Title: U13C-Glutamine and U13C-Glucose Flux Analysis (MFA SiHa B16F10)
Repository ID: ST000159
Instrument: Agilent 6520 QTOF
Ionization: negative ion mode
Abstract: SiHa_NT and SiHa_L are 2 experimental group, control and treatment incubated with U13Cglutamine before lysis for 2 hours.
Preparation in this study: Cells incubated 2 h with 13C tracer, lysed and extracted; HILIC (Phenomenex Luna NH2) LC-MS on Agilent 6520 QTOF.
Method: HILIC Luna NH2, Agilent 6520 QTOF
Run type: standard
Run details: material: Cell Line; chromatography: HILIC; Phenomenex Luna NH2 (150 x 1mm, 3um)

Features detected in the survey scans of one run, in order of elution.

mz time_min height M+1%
944.940 2.73 1.8e3 -
413.106 2.76 2.4e3 -
318.148 2.76 1.2e3 -
287.060 2.78 2.3e3 -
409.259 2.81 2.1e3 -
395.260 2.81 1.4e3 -
557.080 2.81 1.3e3 -
479.105 2.81 1.0e3 -
288.067 2.81 9.5e2 -
261.057 2.83 2.0e3 -
390.025 2.83 9.9e2 -
435.152 2.85 1.6e3 -
557.086 2.85 1.5e3 -
246.051 2.86 9.9e2 -
314.046 2.86 9.7e2 -
196.905 2.88 1.2e3 -
256.092 2.90 2.4e3 -
332.270 2.90 1.3e3 -
330.993 2.90 1.0e3 -
392.019 2.90 9.6e2 -
116.928 2.91 1.3e3 -
274.054 2.91 1.1e3 -
312.040 2.91 1.1e3 -
442.139 2.91 1.1e3 -
287.055 2.93 2.3e3 -
120.038 2.95 1.8e3 -
186.974 2.95 1.8e3 -
176.896 2.98 1.8e3 -
272.885 2.98 1.1e3 -
349.079 3.01 1.1e3 -
263.047 3.05 1.1e3 -
272.881 3.05 9.8e2 -
356.995 3.06 1.4e3 -
212.077 3.08 1.1e3 -
261.128 3.08 1.0e3 -
325.031 3.10 1.8e3 -
381.233 3.10 1.3e3 -
215.034 3.10 1.2e3 -
465.161 3.11 1.9e3 -
351.220 3.11 1.6e3 -
395.249 3.11 1.4e3 -
345.091 3.11 1.2e3 -
225.078 3.11 1.2e3 -
297.028 3.11 1.0e3 -
337.209 3.15 1.9e3 -
323.192 3.15 1.0e3 -
599.228 3.16 1.2e3 -
430.132 3.16 1.1e3 -
250.145 3.16 9.6e2 -
465.301 3.18 1.3e3 -
318.149 3.18 1.3e3 -
393.019 3.18 9.7e2 -
353.140 3.20 9.7e2 -
353.203 3.21 1.9e3 -
409.238 3.21 1.4e3 -
425.258 3.21 1.0e3 -
367.231 3.23 1.5e3 -
290.063 3.23 1.4e3 -
397.224 3.23 1.0e3 -
274.054 3.23 1.0e3 -
465.154 3.25 1.7e3 -
444.136 3.25 9.7e2 -
352.857 3.26 9.8e2 -
295.164 3.26 9.6e2 -
263.005 3.28 2.3e3 25
309.175 3.28 1.8e3 -
349.204 3.28 1.5e3 -
337.202 3.28 1.1e3 -
141.017 3.28 1.1e3 -
220.065 3.28 1.0e3 -
249.038 3.30 2.4e3 -
233.047 3.30 1.3e3 -
225.080 3.31 1.7e3 -
393.290 3.31 1.0e3 -
279.164 3.33 2.1e3 -
475.225 3.35 1.5e3 -
334.144 3.38 1.5e3 -
535.261 3.38 1.0e3 39
291.099 3.40 1.8e3 -
215.034 3.40 1.5e3 -
143.108 3.43 1.1e3 -
263.103 3.43 1.1e3 -
196.995 3.48 1.0e3 -
549.319 3.48 9.9e2 -
465.156 3.50 1.9e3 -
315.043 3.50 1.2e3 -
217.046 3.50 9.5e2 -
345.012 3.50 9.5e2 -
235.184 3.53 9.5e2 -
234.078 3.60 9.9e2 -
392.019 3.63 2.4e3 -
191.056 3.66 1.2e3 -
113.025 3.66 1.2e3 -
263.106 3.66 9.6e2 -
212.076 3.68 9.5e2 -
353.139 3.70 1.4e3 -
210.071 3.70 9.9e2 -
609.078 3.71 1.4e3 -
315.040 3.73 1.4e3 -
332.270 3.75 1.4e3 -
393.289 3.75 1.0e3 -
468.995 3.75 9.7e2 -
311.296 3.78 2.2e3 -
277.120 3.78 1.0e3 -
339.326 3.78 9.9e2 -
251.095 3.80 2.5e3 -
248.047 3.80 2.2e3 -
286.106 3.80 1.3e3 -
262.074 3.80 9.6e2 -
318.145 3.85 1.1e3 -
286.102 3.86 1.7e3 -
261.061 3.86 1.2e3 -
495.339 3.86 1.2e3 -
118.980 3.86 1.1e3 -
281.248 3.88 1.9e3 -
198.068 3.88 1.1e3 -
345.095 3.88 9.9e2 -
301.215 3.90 1.4e3 -
409.239 3.90 1.0e3 -
194.058 3.90 1.0e3 -
235.179 3.93 1.0e3 -
465.157 3.95 1.5e3 -
444.142 3.95 1.3e3 -
315.043 3.95 1.3e3 -
467.306 3.96 1.1e3 -
531.101 3.98 1.8e3 29
212.076 3.98 1.1e3 -
212.079 4.00 9.5e2 -
599.233 4.01 1.1e3 -
178.998 4.01 1.0e3 -
349.019 4.01 1.0e3 -
235.181 4.05 1.0e3 -
297.244 4.06 1.2e3 -
507.111 4.06 9.9e2 -
409.233 4.10 1.1e3 -
233.049 4.10 1.1e3 -
263.049 4.10 9.5e2 -
393.018 4.11 1.4e3 -
225.080 4.13 1.6e3 -
314.042 4.15 2.5e3 -
277.115 4.15 1.2e3 -
274.051 4.15 9.7e2 -
120.038 4.20 1.6e3 -
273.098 4.21 1.2e3 -
233.047 4.21 1.1e3 -
314.221 4.25 2.1e3 -
234.077 4.25 1.0e3 -
263.105 4.30 1.0e3 -
314.042 4.31 1.9e3 -
325.031 4.31 1.7e3 -
233.048 4.35 1.2e3 -
353.138 4.36 1.5e3 -
212.076 4.41 1.3e3 -
465.158 4.43 1.6e3 -
399.214 4.45 9.5e2 -
270.208 4.46 1.8e3 -
356.995 4.46 1.0e3 -
334.144 4.50 1.6e3 -
211.130 4.58 1.3e3 -
395.190 4.58 1.1e3 -
325.030 4.63 1.8e3 -
940.001 4.63 9.5e2 -
202.054 4.65 1.5e3 -
349.077 4.65 1.2e3 -
313.224 4.65 1.1e3 -
377.083 4.68 1.1e3 -
150.042 4.70 1.7e3 -
285.182 4.71 1.3e3 -
406.161 4.75 1.8e3 -
233.047 4.75 1.4e3 -
277.120 4.75 1.2e3 -
290.065 4.76 1.3e3 -
196.996 4.83 1.1e3 -
392.022 4.86 1.3e3 -
261.060 4.88 1.7e3 -
318.149 4.88 1.4e3 -
409.235 4.90 1.1e3 -
345.015 4.90 1.0e3 -
263.101 4.90 1.0e3 -
334.146 4.91 1.7e3 -
293.176 4.93 1.0e3 -
272.099 4.95 1.7e3 -
120.037 4.95 1.4e3 -
237.087 4.95 1.2e3 -
171.141 4.96 1.7e3 -
138.020 4.98 2.1e3 -
465.165 4.98 1.9e3 -
171.138 5.00 2.0e3 -
290.060 5.00 1.4e3 -
220.065 5.00 1.4e3 -
202.053 5.00 1.2e3 -
212.077 5.00 1.1e3 -
143.107 5.00 9.8e2 -
335.903 5.03 1.3e3 -
349.076 5.03 9.7e2 -
409.234 5.08 1.2e3 -
406.162 5.13 1.6e3 -
290.064 5.16 1.4e3 -
327.029 5.16 1.2e3 -
291.101 5.18 1.9e3 -
